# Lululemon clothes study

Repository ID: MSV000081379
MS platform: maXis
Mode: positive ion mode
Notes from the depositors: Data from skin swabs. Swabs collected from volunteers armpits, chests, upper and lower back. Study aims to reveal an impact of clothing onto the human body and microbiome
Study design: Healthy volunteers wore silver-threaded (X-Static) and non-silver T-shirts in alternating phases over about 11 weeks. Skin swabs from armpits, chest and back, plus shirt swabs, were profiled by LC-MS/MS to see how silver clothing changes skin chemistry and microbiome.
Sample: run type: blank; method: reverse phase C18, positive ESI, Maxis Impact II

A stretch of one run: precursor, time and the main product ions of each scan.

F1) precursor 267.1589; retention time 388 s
#m/z,abundance
267.1597,100.0
249.1422,26.4
157.0478,24.0
138.1330,22.5
166.0941,19.4
238.1793,19.4
241.1390,13.2
251.1870,13.2
263.0945,12.4
125.0714,10.9

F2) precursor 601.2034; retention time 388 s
#m/z,abundance
601.2031,100.0
381.0938,16.0
227.1211,12.5
177.1140,9.3
341.3011,8.3
233.0773,7.2
479.1619,6.5
440.2443,6.4
486.7923,6.4
446.7701,6.2

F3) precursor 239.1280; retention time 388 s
#m/z,abundance
163.0741,100.0
97.0990,33.3
220.0128,31.5
105.0326,27.9
221.1575,25.2
147.1173,21.6
165.0972,18.9
221.1960,14.4

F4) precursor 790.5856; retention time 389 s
#m/z,abundance
790.5865,100.0
788.5722,25.1
177.1135,21.2
133.0797,19.4
787.4888,14.5
231.1262,14.1
209.1553,13.4
416.2281,13.4
89.0575,12.4
569.1552,12.4

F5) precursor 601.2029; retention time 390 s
#m/z,abundance
601.2026,100.0
381.0932,18.6
479.1657,13.6
231.1365,6.6
177.1112,6.0
582.3641,5.8
233.0798,5.1
95.0847,4.6
175.1008,4.6
329.2278,4.6

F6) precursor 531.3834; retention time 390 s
#m/z,abundance
531.3839,100.0
529.3739,14.6
233.0790,7.5
299.1506,6.6
99.0420,6.5
227.1308,6.2
513.3394,6.0
445.2638,5.7
129.0513,5.4
164.1082,5.4

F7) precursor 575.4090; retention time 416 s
#m/z,abundance
575.4101,100.0
227.1332,7.3
130.0645,6.5
165.1302,5.7
337.1049,5.7
99.1074,5.3
221.1156,5.2
391.2338,5.2
573.3836,5.2
199.1486,5.0

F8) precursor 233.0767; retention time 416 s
#m/z,abundance
233.0764,100.0
207.1068,12.2
101.0638,10.3
215.1275,8.9
132.9167,2.8
184.7838,2.8

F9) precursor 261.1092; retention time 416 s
#m/z,abundance
261.1104,100.0
208.1456,17.3
225.1643,16.7
118.0392,7.0

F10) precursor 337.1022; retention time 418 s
#m/z,abundance
337.1043,100.0
335.2231,20.6
183.1039,18.3
165.0852,17.8
311.0501,17.8
317.2128,15.6
173.1247,13.9
193.1245,13.3
295.2266,12.8
153.0971,11.7

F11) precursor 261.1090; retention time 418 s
#m/z,abundance
261.1091,100.0
136.9581,20.0
125.0936,16.5
225.1465,13.9
239.1019,13.9

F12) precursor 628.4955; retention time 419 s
#m/z,abundance
167.1053,100.0
628.4987,90.7
191.0810,87.0
426.6819,79.6
125.0987,75.9
261.1017,75.9
89.0595,74.1
610.4376,68.5
554.3066,64.8
580.1831,64.8

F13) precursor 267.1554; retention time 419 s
#m/z,abundance
267.1566,100.0
251.2466,14.5
111.1142,12.0
250.1273,9.5
135.0814,9.1
217.1976,9.1
247.1316,8.3
250.1493,8.3
219.2068,7.4
233.2260,7.0

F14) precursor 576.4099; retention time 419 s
#m/z,abundance
576.4171,100.0
397.3446,41.9
337.1046,22.1
261.1080,17.6
398.3510,15.4
229.0660,15.1
243.1437,15.1
185.1333,12.5
205.1940,12.5
490.3078,12.5

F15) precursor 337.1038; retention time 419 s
#m/z,abundance
337.1060,100.0
335.1844,12.2
245.0823,11.9
332.3720,11.2
275.2017,9.3
321.1765,9.0
125.1003,8.7
173.1353,7.7
305.1742,7.7
293.0443,6.4

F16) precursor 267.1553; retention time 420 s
#m/z,abundance
267.1560,100.0
219.2129,16.1
249.2212,16.1
249.1520,12.8
265.1787,12.8
186.1183,11.7
135.1370,7.2

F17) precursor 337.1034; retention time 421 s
#m/z,abundance
337.1030,100.0
319.1912,14.9
83.0841,12.9
149.1336,12.9
241.0735,12.5
335.1898,10.9
151.1174,10.5
241.1818,9.7
319.1129,9.7
101.0378,8.5

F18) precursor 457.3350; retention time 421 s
#m/z,abundance
439.3598,100.0
439.3214,95.9
233.0768,75.5
179.1665,71.4
231.1684,69.4
177.1612,67.3
125.1291,63.3
172.0885,63.3
230.1491,61.2
253.2010,61.2

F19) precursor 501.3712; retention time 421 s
#m/z,abundance
501.3738,100.0
258.1398,13.9
424.3195,12.5
333.1599,11.4
369.2026,10.6
233.0890,10.3
163.1044,9.9
203.0287,9.9
261.1030,9.9
99.0756,9.5

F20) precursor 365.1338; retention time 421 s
#m/z,abundance
365.1316,100.0
319.1521,22.4
246.1431,20.0
307.1774,19.4
115.0722,16.4
347.3183,16.4
133.9702,15.1
193.1133,15.1
363.2404,15.1
137.0955,13.9

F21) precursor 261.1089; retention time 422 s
#m/z,abundance
261.1080,100.0
207.1326,20.7
109.1017,20.0
117.0374,15.6
227.1649,15.6
99.0439,14.1
225.1418,14.1
207.0123,12.6

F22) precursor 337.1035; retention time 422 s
#m/z,abundance
337.1039,100.0
219.0210,25.7
181.1312,24.3
335.1832,21.5
117.0913,20.8
161.9823,20.1
158.9927,19.4
141.1308,18.8
147.1123,18.8
163.1503,18.8

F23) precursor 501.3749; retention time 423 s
#m/z,abundance
501.3746,100.0
107.0863,15.5
117.0870,14.3
193.1023,13.9
211.0981,12.7
277.6947,12.3
449.3829,12.3
350.0944,11.1
350.7393,11.1
498.2603,11.1

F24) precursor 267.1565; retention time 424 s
#m/z,abundance
267.1555,100.0
95.0809,33.6
185.1333,25.7
183.1254,23.9
85.0985,20.3
165.0663,20.3
111.1058,19.5
181.1205,19.5
249.1460,18.6
169.1181,16.8

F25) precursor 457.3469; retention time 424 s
#m/z,abundance
457.3503,100.0
455.7974,30.6
183.1431,26.9
161.0939,26.1
159.1259,24.6
143.0728,23.1
261.1471,23.1
285.2455,23.1
329.2459,23.1
175.1193,22.4

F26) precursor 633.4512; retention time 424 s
#m/z,abundance
633.4511,100.0
631.4041,13.9
631.4598,12.1
317.1650,9.8
328.9569,8.4
176.1010,8.2
337.1007,8.2
262.2744,7.8
117.9593,7.5
201.1264,7.5

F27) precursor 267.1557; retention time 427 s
#m/z,abundance
267.1578,100.0
249.1714,14.8
163.0999,13.2
207.2135,11.0
249.1462,9.9
226.2631,8.8
265.1371,8.2
250.1721,4.9

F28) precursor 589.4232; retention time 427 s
#m/z,abundance
589.4286,100.0
337.1107,18.4
257.1338,15.0
317.1711,15.0
111.0788,14.1
184.1244,14.1
222.1570,13.7
279.1649,13.7
189.1110,13.2
313.2783,13.2

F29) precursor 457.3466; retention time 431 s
#m/z,abundance
457.3429,100.0
439.3391,56.8
133.0980,43.2
455.2977,41.1
412.1018,40.0
131.0975,38.9
315.2009,37.9
315.2504,37.9
377.1968,35.8
392.1912,35.8

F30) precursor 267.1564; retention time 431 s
#m/z,abundance
267.1548,100.0
209.1119,25.5
207.2127,20.7
216.0366,15.2
249.1515,11.7

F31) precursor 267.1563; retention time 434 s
#m/z,abundance
267.1581,100.0
249.1434,27.6
111.0390,15.1
125.1297,14.6
265.1796,13.1
206.1259,12.6
233.9026,12.6
228.2327,9.5

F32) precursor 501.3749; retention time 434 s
#m/z,abundance
501.3761,100.0
165.1232,16.4
499.3820,15.0
453.7055,13.9
315.1521,13.2
209.1233,11.8
81.0692,11.5
111.1272,11.2
354.2967,10.1
482.3309,9.8

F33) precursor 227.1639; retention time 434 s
#m/z,abundance
149.0575,100.0
125.9687,96.9
127.0843,96.9
152.1112,96.9
153.0903,96.9
127.1112,87.5
109.0877,84.4
128.1169,81.2
211.0994,78.1
99.0364,71.9

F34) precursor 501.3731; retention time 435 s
#m/z,abundance
501.3751,100.0
355.2915,24.1
483.3723,21.5
499.3721,17.4
125.1364,16.4
227.0999,16.4
265.1050,16.4
317.2176,15.9
156.0764,15.4
157.1256,14.9

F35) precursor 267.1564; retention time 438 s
#m/z,abundance
267.1556,100.0
249.1736,24.1
265.2561,24.1
228.2316,23.3
83.9340,22.6
178.0965,21.8
249.1516,20.3
147.1218,19.5
252.1278,16.5
193.1963,15.8

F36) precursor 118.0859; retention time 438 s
#m/z,abundance
118.0822,100.0

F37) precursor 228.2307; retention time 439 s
#m/z,abundance
228.2317,100.0
211.0978,29.5
105.0308,25.0
212.1093,19.9
127.1124,19.3
209.1503,19.3
115.9607,18.2
209.1123,17.0
142.0029,16.5
109.0996,15.3

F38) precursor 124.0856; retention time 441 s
#m/z,abundance
124.0870,100.0
123.0948,14.3

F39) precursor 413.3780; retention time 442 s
#m/z,abundance
413.3726,100.0
224.8895,58.3
395.3745,58.3
161.1302,56.7
109.0310,51.7
377.2204,51.7
241.1911,50.0
171.1155,48.3
119.0801,46.7
141.0551,46.7

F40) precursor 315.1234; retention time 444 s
#m/z,abundance
149.0608,100.0
313.2502,21.1
150.0623,19.7
105.0345,15.1
225.0427,14.5
257.0509,14.5
270.0139,14.5
265.0822,13.2
272.2207,13.2

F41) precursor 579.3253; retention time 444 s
#m/z,abundance
262.9950,100.0
180.9895,69.1
579.3333,55.3
505.2594,47.8
234.9999,42.7
216.9897,39.8
375.1143,36.9
264.0013,27.1
244.9848,19.0
523.2598,14.7

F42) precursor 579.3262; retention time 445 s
#m/z,abundance
262.9930,100.0
579.3297,84.9
235.0005,72.7
449.1897,70.3
505.2569,66.0
216.9876,60.4
180.9911,47.2
523.2621,34.9
577.3994,32.5
198.9996,25.5

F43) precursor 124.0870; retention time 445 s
#m/z,abundance
124.0883,100.0
123.0883,30.2

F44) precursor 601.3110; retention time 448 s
#m/z,abundance
601.3122,100.0
471.1725,22.7
599.3997,20.1
315.0972,19.7
581.4055,19.7
129.0632,17.9
546.2370,17.5
427.3862,16.2
439.3230,15.7
301.1395,14.0

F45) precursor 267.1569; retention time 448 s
#m/z,abundance
267.1573,100.0
226.8721,16.9
133.1057,14.8
232.2338,13.1
249.1406,13.1
125.0942,10.4
209.0038,3.3

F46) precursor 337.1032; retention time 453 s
#m/z,abundance
337.1044,100.0
107.0914,9.3
241.2242,7.9
255.2686,7.9
231.1416,7.4
111.0807,7.2
99.1154,6.7
121.0968,6.5
177.1678,6.5
325.1721,6.5

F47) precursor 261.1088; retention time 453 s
#m/z,abundance
261.1093,100.0
184.0998,16.3
243.1656,14.8
246.2498,8.7
215.1103,5.6

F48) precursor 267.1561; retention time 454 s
#m/z,abundance
267.1579,100.0
205.1286,21.1
189.1258,19.7
249.1458,18.3
186.9833,16.9
251.1617,15.5
265.1172,15.5
215.0402,14.8
105.0690,14.1
228.1478,14.1

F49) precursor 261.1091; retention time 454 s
#m/z,abundance
261.1101,100.0
217.1214,20.0
168.1019,15.6
201.1067,12.8

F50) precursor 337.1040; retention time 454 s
#m/z,abundance
337.1061,100.0
143.1014,15.3
246.1246,14.4
303.3053,13.1
270.0458,12.2
195.8853,10.5
320.3062,10.5
335.2245,10.5
315.1449,9.6
195.1390,9.2

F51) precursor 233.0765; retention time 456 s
#m/z,abundance
233.0789,100.0
197.1163,25.3
217.1037,13.7
179.1102,10.5

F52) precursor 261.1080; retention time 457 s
#m/z,abundance
261.1100,100.0
185.0087,24.4
123.0793,18.5
257.0502,18.5
155.0649,16.8
257.0247,7.6

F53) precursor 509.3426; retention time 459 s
#m/z,abundance
509.3434,100.0
493.4140,26.4
211.1300,24.4
186.1345,19.9
494.3997,19.9
268.0237,16.9
195.1306,16.4
183.1093,15.9
450.3641,15.9
193.1328,15.4

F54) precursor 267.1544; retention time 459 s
#m/z,abundance
267.1577,100.0
249.1502,16.6
195.2113,11.0

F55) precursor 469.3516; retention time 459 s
#m/z,abundance
469.3479,100.0
97.0856,24.8
213.1139,18.8
191.1828,17.8
281.1636,17.8
157.0893,15.8
267.1995,15.8
189.1078,15.3
233.0983,15.3
449.3746,15.3

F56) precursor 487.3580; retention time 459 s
#m/z,abundance
469.3529,100.0
213.1118,90.4
470.3560,52.0
157.0849,47.2
313.2699,42.4
111.0817,40.0
485.3120,36.0
175.1008,35.2
261.1100,32.0
212.9686,28.8

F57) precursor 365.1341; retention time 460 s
#m/z,abundance
365.1345,100.0
175.1327,21.2
102.0997,19.7
133.0799,19.7
177.1122,19.7
147.1149,17.5
263.2302,16.8
283.1242,16.8
173.1538,13.9
213.0386,13.9

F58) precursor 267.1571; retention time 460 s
#m/z,abundance
267.1589,100.0
265.1400,10.1
176.0801,8.5
249.1459,8.1
111.1206,7.7
181.1154,4.9
260.8575,4.9

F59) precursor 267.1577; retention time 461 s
#m/z,abundance
267.1550,100.0
215.8973,14.6
207.1449,14.2
209.0928,12.9
237.8941,12.5
265.1763,12.5
214.0373,11.7
85.0676,10.4
241.1148,10.0
249.1479,9.2

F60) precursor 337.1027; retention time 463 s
#m/z,abundance
337.1023,100.0
115.1132,18.0
193.1610,16.8
97.0624,16.1
204.1803,14.9
319.2422,14.9
125.0984,13.7
189.1083,13.0
294.2018,13.0
319.1711,11.8
